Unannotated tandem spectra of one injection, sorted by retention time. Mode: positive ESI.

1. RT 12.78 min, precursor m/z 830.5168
m/z,rel_int [%]
830.525,9
184.073,100
125.000,11
86.097,20
60.082,4

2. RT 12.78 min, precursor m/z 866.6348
m/z,rel_int [%]
808.585,14
184.074,100
125.000,9
86.097,17

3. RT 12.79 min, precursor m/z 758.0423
m/z,rel_int [%]
184.073,100
125.000,10
86.097,17

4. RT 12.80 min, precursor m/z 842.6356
m/z,rel_int [%]
784.585,13
184.073,100
125.000,9
86.097,13

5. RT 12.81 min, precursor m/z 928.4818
m/z,rel_int [%]
928.475,11
185.077,7
184.074,100
125.000,15
86.097,26

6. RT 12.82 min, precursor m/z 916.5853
m/z,rel_int [%]
858.533,9
185.077,6
184.073,100
125.000,12
86.097,23

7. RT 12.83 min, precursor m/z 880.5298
m/z,rel_int [%]
880.543,5
185.077,4
184.073,100
125.000,11
86.097,19

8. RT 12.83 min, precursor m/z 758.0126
m/z,rel_int [%]
184.073,100
125.000,10
86.097,18

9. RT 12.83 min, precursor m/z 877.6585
m/z,rel_int [%]
185.077,4
184.073,100
125.000,10
86.097,22

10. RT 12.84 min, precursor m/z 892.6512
m/z,rel_int [%]
835.604,4
834.602,16
184.073,100
125.000,8
86.097,16

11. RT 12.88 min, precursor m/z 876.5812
m/z,rel_int [%]
876.591,9
184.074,100
146.982,5
125.000,11
91.930,4
86.097,23

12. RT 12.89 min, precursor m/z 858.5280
m/z,rel_int [%]
858.538,6
185.077,7
184.074,100
146.982,6
125.000,10
86.097,23

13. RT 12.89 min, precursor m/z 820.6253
m/z,rel_int [%]
820.622,6
185.077,6
184.074,100
125.000,12
86.097,20

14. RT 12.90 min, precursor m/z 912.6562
m/z,rel_int [%]
855.601,5
854.601,16
184.074,100
125.000,9
86.097,17

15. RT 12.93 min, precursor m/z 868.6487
m/z,rel_int [%]
810.601,13
184.074,100
125.000,9
86.097,15

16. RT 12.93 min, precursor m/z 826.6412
m/z,rel_int [%]
769.593,5
768.591,13
184.074,100
125.000,9
86.097,17

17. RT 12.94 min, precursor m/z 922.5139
m/z,rel_int [%]
922.516,7
184.074,100
125.000,11
86.097,18

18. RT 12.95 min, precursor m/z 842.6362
m/z,rel_int [%]
784.585,12
184.074,100
125.000,8
86.097,16

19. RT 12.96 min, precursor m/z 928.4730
m/z,rel_int [%]
928.473,11
185.077,4
184.074,100
125.000,13
86.097,21

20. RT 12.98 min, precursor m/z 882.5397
m/z,rel_int [%]
882.538,5
185.077,7
184.074,100
125.000,10
86.097,21

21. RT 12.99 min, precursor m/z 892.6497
m/z,rel_int [%]
835.603,6
834.600,20
184.073,100
125.000,10
86.097,15

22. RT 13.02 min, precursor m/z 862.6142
m/z,rel_int [%]
862.623,5
185.077,5
184.074,100
125.000,11
86.097,17

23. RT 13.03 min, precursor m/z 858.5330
m/z,rel_int [%]
858.534,5
185.077,7
184.073,100
146.982,5
125.000,11
86.097,20
60.082,4

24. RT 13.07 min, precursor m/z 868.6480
m/z,rel_int [%]
811.605,4
810.601,17
184.074,100
125.000,8
86.097,16

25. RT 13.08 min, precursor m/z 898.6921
m/z,rel_int [%]
811.606,6
185.077,8
184.074,100
125.000,12
86.097,19

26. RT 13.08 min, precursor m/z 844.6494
m/z,rel_int [%]
787.605,4
786.601,15
184.073,100
125.000,9
86.097,17

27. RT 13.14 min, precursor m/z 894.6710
m/z,rel_int [%]
837.620,5
836.615,15
185.077,4
184.074,100
125.000,9
86.097,20

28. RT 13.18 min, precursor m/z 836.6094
m/z,rel_int [%]
836.617,8
184.074,100
125.000,12
86.097,19
60.082,4

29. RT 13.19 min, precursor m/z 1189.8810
m/z,rel_int [%]
810.588,6
809.586,13
808.582,28
787.604,4
786.602,11
783.569,7
782.567,9
626.519,5
625.518,13
603.535,5
184.074,100
146.982,39
125.000,13
95.086,4
86.097,35

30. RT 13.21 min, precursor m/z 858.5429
m/z,rel_int [%]
185.077,4
184.074,100
125.000,11
86.097,21

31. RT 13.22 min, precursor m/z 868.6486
m/z,rel_int [%]
811.605,5
810.601,15
184.074,100
125.000,8
86.097,15

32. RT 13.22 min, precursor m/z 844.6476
m/z,rel_int [%]
786.601,13
184.074,100
125.000,8
86.097,15

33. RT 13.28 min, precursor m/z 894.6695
m/z,rel_int [%]
836.617,14
184.074,100
125.000,10
86.097,17

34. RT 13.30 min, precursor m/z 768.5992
m/z,rel_int [%]
768.589,7
627.536,10
184.074,100
125.000,11
86.097,19

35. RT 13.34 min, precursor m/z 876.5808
m/z,rel_int [%]
809.581,5
808.576,29
625.514,14
185.078,5
184.073,100
146.982,32
125.000,14
95.086,4
91.931,13
86.097,33

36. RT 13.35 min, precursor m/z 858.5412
m/z,rel_int [%]
184.073,100
146.982,4
125.000,10
86.097,21

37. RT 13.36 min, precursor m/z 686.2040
m/z,rel_int [%]
686.201,15
431.087,33
430.090,28
429.089,26
361.027,24
360.029,24
359.029,31
357.068,14
356.071,15
355.070,15
340.293,8
339.291,8
299.061,16
285.009,12
240.095,12
239.094,21
226.044,9
225.043,26
167.056,36
149.045,15
91.058,100
73.048,55

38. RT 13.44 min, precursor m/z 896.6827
m/z,rel_int [%]
839.634,4
838.632,17
185.077,4
184.073,100
125.000,10
86.097,18

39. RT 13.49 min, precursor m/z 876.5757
m/z,rel_int [%]
809.584,21
808.583,55
625.516,7
185.077,5
184.073,100
146.982,49
125.000,6
91.934,4
91.929,6
86.097,62
81.071,5
71.074,5

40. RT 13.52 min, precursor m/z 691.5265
m/z,rel_int [%]
691.524,100
673.917,9
578.722,8
445.235,8
438.916,8
184.074,12
144.159,7
91.933,7

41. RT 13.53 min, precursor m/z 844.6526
m/z,rel_int [%]
787.605,4
786.601,14
184.073,100
125.000,9
86.097,17

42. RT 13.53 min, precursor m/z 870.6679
m/z,rel_int [%]
813.620,5
812.616,14
184.073,100
125.000,8
86.097,14

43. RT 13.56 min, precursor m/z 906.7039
m/z,rel_int [%]
849.658,4
848.652,16
185.077,4
184.074,100
125.000,11
91.932,8
86.097,24

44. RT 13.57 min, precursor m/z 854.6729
m/z,rel_int [%]
797.623,4
796.621,13
184.074,100
125.000,9
86.097,15

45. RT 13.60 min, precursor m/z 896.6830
m/z,rel_int [%]
839.635,6
838.632,16
185.077,4
184.073,100
125.000,9
86.097,17

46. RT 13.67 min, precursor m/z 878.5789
m/z,rel_int [%]
810.596,23
184.074,100
146.982,33
125.000,12
91.929,9
86.097,29

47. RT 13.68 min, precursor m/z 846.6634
m/z,rel_int [%]
789.621,4
788.616,14
184.074,100
125.000,8
86.097,13

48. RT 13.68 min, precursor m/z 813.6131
m/z,rel_int [%]
185.077,9
184.074,100
125.000,12
86.097,20

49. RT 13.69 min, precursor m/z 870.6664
m/z,rel_int [%]
813.620,4
812.614,14
185.077,5
184.073,100
125.000,9
86.097,16

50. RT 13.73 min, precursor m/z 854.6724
m/z,rel_int [%]
796.620,11
184.073,100
125.000,8
86.097,16

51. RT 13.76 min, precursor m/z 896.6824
m/z,rel_int [%]
838.631,16
184.074,100
125.000,9
86.097,21

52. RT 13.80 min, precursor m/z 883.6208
m/z,rel_int [%]
184.073,100
125.000,14
86.097,25

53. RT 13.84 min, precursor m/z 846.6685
m/z,rel_int [%]
788.617,14
184.073,100
125.000,7
86.097,15

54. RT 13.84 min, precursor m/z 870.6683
m/z,rel_int [%]
812.615,13
185.077,5
184.074,100
125.000,7
86.097,15

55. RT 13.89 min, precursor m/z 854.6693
m/z,rel_int [%]
796.626,7
184.074,100
125.000,12
86.097,23

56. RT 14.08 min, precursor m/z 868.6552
m/z,rel_int [%]
810.599,14
185.077,4
184.074,100
146.982,5
125.000,8
86.097,18

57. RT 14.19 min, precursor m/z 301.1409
m/z,rel_int [%]
301.142,100
285.942,2
199.802,2
106.066,11
102.092,2
91.936,3
91.930,9
58.043,1
55.904,1

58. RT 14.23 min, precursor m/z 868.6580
m/z,rel_int [%]
811.595,4
810.599,14
185.076,4
184.073,100
125.000,9
86.097,22

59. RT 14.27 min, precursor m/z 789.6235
m/z,rel_int [%]
185.077,14
184.073,100
125.000,10
86.097,16

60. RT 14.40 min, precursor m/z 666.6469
m/z,rel_int [%]
666.641,17
382.367,7
311.294,7
264.268,10
91.930,14
59.061,100

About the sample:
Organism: Homo sapiens
Instrument: Q-Exactive
Preparation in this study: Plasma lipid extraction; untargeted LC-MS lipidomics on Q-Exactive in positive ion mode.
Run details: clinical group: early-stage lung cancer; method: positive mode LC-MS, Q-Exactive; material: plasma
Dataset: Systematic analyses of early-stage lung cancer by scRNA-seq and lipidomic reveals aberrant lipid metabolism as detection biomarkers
